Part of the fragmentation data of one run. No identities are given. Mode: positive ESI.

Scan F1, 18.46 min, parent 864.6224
mass = 522.6523 rel = 5
mass = 732.7368 rel = 4
mass = 733.6009 rel = 16
mass = 806.5996 rel = 100
mass = 846.7410 rel = 18
mass = 847.5212 rel = 3

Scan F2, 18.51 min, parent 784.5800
mass = 184.0827 rel = 100
mass = 185.0447 rel = 17
mass = 186.0276 rel = 4

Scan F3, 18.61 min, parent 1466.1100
mass = 732.6889 rel = 66
mass = 733.6787 rel = 100
mass = 734.6678 rel = 48
mass = 746.7019 rel = 10
mass = 747.6987 rel = 17
mass = 748.6812 rel = 9
mass = 915.7479 rel = 3
mass = 916.7771 rel = 7
mass = 917.7667 rel = 4
mass = 1407.2622 rel = 5

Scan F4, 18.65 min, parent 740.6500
mass = 184.0580 rel = 100
mass = 185.0779 rel = 26
mass = 186.0918 rel = 10
mass = 599.5851 rel = 13
mass = 722.7441 rel = 14

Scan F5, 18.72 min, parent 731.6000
mass = 184.1009 rel = 100
mass = 185.0920 rel = 28
mass = 186.0885 rel = 7
mass = 682.4632 rel = 3
mass = 713.7372 rel = 15
mass = 716.7462 rel = 3

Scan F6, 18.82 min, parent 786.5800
mass = 124.9999 rel = 5
mass = 164.0085 rel = 2
mass = 184.0736 rel = 100
mass = 185.0772 rel = 39
mass = 186.0780 rel = 37
mass = 187.0814 rel = 8
mass = 623.5032 rel = 2
mass = 645.4858 rel = 9

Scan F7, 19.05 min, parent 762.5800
mass = 124.9999 rel = 5
mass = 184.0734 rel = 100
mass = 185.0770 rel = 46
mass = 186.0777 rel = 46
mass = 187.0813 rel = 10

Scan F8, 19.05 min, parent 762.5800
mass = 184.0500 rel = 100
mass = 185.0538 rel = 52
mass = 186.0648 rel = 55
mass = 187.0482 rel = 11

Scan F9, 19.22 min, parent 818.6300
mass = 184.0886 rel = 100
mass = 502.4139 rel = 4
mass = 635.6339 rel = 6
mass = 677.6619 rel = 3
mass = 759.4884 rel = 55
mass = 760.7030 rel = 31
mass = 774.9084 rel = 4
mass = 780.6057 rel = 14
mass = 781.7111 rel = 7
mass = 788.6494 rel = 3

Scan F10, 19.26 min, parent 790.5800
mass = 184.0839 rel = 100
mass = 478.3769 rel = 5
mass = 480.3714 rel = 2
mass = 502.3763 rel = 5
mass = 504.3776 rel = 4
mass = 550.3988 rel = 12
mass = 605.6331 rel = 8
mass = 649.6253 rel = 42
mass = 650.6776 rel = 4
mass = 662.7162 rel = 10

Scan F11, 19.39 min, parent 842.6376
mass = 146.9820 rel = 40
mass = 149.1153 rel = 3
mass = 179.0417 rel = 3
mass = 179.8769 rel = 4
mass = 184.0736 rel = 37
mass = 299.6998 rel = 3
mass = 331.9368 rel = 3
mass = 637.5192 rel = 18
mass = 659.5013 rel = 100
mass = 783.4936 rel = 11

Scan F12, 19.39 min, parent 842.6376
mass = 657.6343 rel = 4
mass = 659.5452 rel = 11
mass = 783.5446 rel = 100
mass = 784.6174 rel = 27
mass = 842.6497 rel = 7

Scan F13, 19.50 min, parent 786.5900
mass = 184.0497 rel = 100
mass = 185.0236 rel = 18
mass = 186.0505 rel = 3

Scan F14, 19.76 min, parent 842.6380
mass = 184.0675 rel = 12
mass = 528.4642 rel = 2
mass = 550.5396 rel = 3
mass = 657.6888 rel = 8
mass = 767.7822 rel = 2
mass = 782.6288 rel = 8
mass = 783.6467 rel = 47
mass = 784.7208 rel = 100

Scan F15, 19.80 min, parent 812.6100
mass = 184.0669 rel = 100
mass = 185.0448 rel = 17
mass = 186.0518 rel = 3

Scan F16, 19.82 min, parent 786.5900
mass = 184.0468 rel = 100
mass = 185.0341 rel = 18
mass = 186.0438 rel = 4
mass = 743.4813 rel = 3

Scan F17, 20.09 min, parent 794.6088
mass = 184.0611 rel = 92
mass = 611.5872 rel = 15
mass = 734.9048 rel = 9
mass = 735.6165 rel = 100

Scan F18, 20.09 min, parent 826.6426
mass = 184.1362 rel = 10
mass = 464.4783 rel = 10
mass = 641.7411 rel = 17
mass = 686.4666 rel = 10
mass = 767.0239 rel = 22
mass = 767.7070 rel = 64
mass = 768.6510 rel = 100
mass = 797.5008 rel = 27
mass = 808.8558 rel = 16
mass = 809.7869 rel = 14

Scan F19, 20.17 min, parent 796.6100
mass = 184.0124 rel = 100
mass = 185.0418 rel = 16
mass = 186.0483 rel = 3
mass = 736.5213 rel = 9
mass = 737.5406 rel = 3

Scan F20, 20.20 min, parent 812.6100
mass = 184.0891 rel = 100
mass = 185.0562 rel = 17

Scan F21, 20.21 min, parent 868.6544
mass = 151.8707 rel = 6
mass = 184.0737 rel = 100
mass = 274.0844 rel = 6
mass = 335.2381 rel = 6
mass = 464.3471 rel = 7
mass = 490.3656 rel = 13
mass = 495.2062 rel = 6
mass = 582.1366 rel = 6
mass = 675.4225 rel = 7
mass = 868.6480 rel = 14

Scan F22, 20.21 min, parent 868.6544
mass = 464.4207 rel = 3
mass = 490.4370 rel = 6
mass = 612.4210 rel = 3
mass = 683.6337 rel = 6
mass = 808.6728 rel = 7
mass = 809.6326 rel = 13
mass = 810.7145 rel = 100
mass = 818.8040 rel = 5
mass = 832.7963 rel = 3
mass = 851.7471 rel = 2

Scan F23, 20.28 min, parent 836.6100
mass = 184.0453 rel = 100
mass = 185.0721 rel = 18
mass = 186.0691 rel = 5

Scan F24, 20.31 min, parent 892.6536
mass = 490.4390 rel = 2
mass = 761.6248 rel = 10
mass = 832.8166 rel = 4
mass = 833.7033 rel = 7
mass = 834.6516 rel = 100
mass = 874.8622 rel = 3
mass = 892.6567 rel = 13

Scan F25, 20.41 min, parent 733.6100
mass = 184.0735 rel = 100
mass = 185.0770 rel = 27
mass = 186.0778 rel = 10

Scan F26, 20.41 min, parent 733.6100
mass = 184.0742 rel = 100
mass = 185.1053 rel = 25
mass = 186.0743 rel = 12
mass = 715.7402 rel = 13

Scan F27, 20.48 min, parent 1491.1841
mass = 731.6788 rel = 48
mass = 745.8098 rel = 3
mass = 760.6855 rel = 63
mass = 774.7061 rel = 8
mass = 943.7440 rel = 100

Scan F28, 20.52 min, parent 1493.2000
mass = 731.6938 rel = 30
mass = 732.7574 rel = 51
mass = 733.8231 rel = 32
mass = 760.6642 rel = 38
mass = 761.7330 rel = 66
mass = 762.7432 rel = 34
mass = 775.7307 rel = 10
mass = 943.7739 rel = 42
mass = 944.8088 rel = 100
mass = 945.8245 rel = 78

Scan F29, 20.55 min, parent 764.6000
mass = 124.9999 rel = 4
mass = 184.0736 rel = 100
mass = 185.0771 rel = 44
mass = 186.0779 rel = 44
mass = 187.0813 rel = 10

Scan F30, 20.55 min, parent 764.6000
mass = 184.0569 rel = 100
mass = 185.0619 rel = 51
mass = 186.0524 rel = 54
mass = 187.0845 rel = 11
mass = 188.0315 rel = 2
mass = 504.4612 rel = 2
mass = 623.9813 rel = 3
mass = 637.0036 rel = 8
mass = 735.6575 rel = 3

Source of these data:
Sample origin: Homo sapiens
Acquired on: LTQ Velos ETD
Study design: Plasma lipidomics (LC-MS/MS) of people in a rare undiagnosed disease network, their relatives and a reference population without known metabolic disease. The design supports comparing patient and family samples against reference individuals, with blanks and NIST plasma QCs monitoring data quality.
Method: LC-MS/MS lipidomics positive mode
Material: blood plasma
Clinical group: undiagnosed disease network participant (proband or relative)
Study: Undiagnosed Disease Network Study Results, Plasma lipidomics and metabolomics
